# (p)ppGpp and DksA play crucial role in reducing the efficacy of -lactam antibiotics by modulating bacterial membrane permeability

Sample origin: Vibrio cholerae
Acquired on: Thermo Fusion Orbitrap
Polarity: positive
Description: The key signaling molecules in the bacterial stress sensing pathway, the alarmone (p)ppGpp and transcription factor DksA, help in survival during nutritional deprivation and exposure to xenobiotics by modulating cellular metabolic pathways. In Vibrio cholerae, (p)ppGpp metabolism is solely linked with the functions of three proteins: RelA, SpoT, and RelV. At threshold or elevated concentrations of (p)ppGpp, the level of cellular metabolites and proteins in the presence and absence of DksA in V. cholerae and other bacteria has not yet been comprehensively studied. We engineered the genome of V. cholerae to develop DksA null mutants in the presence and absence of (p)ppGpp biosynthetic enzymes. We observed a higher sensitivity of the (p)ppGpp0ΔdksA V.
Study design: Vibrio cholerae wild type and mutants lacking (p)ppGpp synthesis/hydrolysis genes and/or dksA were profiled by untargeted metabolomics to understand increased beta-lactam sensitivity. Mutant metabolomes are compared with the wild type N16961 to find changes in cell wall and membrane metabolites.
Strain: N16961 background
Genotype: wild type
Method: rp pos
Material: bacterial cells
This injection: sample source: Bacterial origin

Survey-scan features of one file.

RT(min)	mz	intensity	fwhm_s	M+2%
1.31	264.1078	8.2e3	9	-
1.31	134.0448	6.9e3	9	-
1.31	278.2326	6.6e3	19	-
1.34	198.0373	2.2e4	12	-
1.34	143.9969	7.2e3	18	-
1.37	148.0427	1.9e4	9	-
1.37	255.1955	7.2e3	81	-
1.37	273.1673	5.7e3	16	-
1.40	168.0655	2.0e4	12	-
1.40	129.0544	1.1e4	67	-
1.40	173.1536	1.1e4	257	-
1.40	193.1222	1.0e4	34	-
1.40	251.0696	8.1e3	9	-
1.40	139.9633	7.4e3	16	-
1.43	171.0264	4.2e4	9	-
1.43	115.0867	5.2e3	19	-
1.46	104.0530	3.8e4	11	-
1.46	131.0340	2.3e4	11	-
1.46	172.0403	9.1e3	7	-
1.46	151.0578	8.3e3	7	-
1.46	119.0703	6.5e3	14	-
1.46	243.2319	5.8e3	14	-
1.46	117.1023	4.8e3	12	-
1.49	386.0473	2.5e4	14	-
1.49	680.1102	1.5e4	25	-
1.49	357.0669	1.1e4	145	-
1.49	365.0625	7.5e3	11	-
1.49	243.1955	5.8e3	18	-
1.49	184.0580	4.9e3	18	-
1.52	201.1849	8.9e3	191	-
1.52	366.0698	8.1e3	11	-
1.52	140.0319	7.4e3	12	-
1.55	205.0707	1.9e4	12	-
1.55	240.1078	1.5e4	9	-
1.55	187.0601	1.3e4	12	-
1.55	115.0385	1.1e4	23	-
1.55	211.2057	8.5e3	207	-
1.58	305.1344	1.5e4	18	-
1.58	122.0682	1.2e4	196	-
1.58	158.0448	9.2e3	23	-
